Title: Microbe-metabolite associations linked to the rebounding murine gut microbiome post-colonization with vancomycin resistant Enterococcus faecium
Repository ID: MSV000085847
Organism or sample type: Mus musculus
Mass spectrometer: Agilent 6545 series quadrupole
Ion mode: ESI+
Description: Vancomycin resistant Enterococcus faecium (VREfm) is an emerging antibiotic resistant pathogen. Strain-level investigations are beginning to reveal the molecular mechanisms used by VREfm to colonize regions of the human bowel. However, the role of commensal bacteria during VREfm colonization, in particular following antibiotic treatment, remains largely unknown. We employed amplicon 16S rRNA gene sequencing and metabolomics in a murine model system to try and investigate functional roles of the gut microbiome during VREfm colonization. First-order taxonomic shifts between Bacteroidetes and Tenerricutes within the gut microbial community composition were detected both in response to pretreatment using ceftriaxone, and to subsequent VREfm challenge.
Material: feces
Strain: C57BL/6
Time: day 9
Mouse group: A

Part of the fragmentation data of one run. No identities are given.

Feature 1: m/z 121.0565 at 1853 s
43.0247 3
52.0138 8
65.0340 3
67.0243 26
77.0337 56
91.0491 18
93.0648 5
94.0349 100
103.0489 24

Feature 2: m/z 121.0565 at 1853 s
40.0140 36
51.0185 37
52.0139 19
65.0341 6
67.0245 100
77.0083 4
77.0336 24
94.0347 27

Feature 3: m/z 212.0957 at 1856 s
41.0344 29
44.0457 3
45.0289 14
46.0606 15
58.0608 34
59.0447 21
72.0758 67
88.0706 10
89.0544 6
90.0862 88
123.0054 100
166.0489 4
168.0630 51

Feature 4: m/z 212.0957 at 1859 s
41.0340 31
45.0285 17
46.0603 8
58.0598 28
59.0440 23
72.0753 68
86.0890 3
88.0696 12
90.0855 100
123.0047 99
166.0458 3
168.0622 47
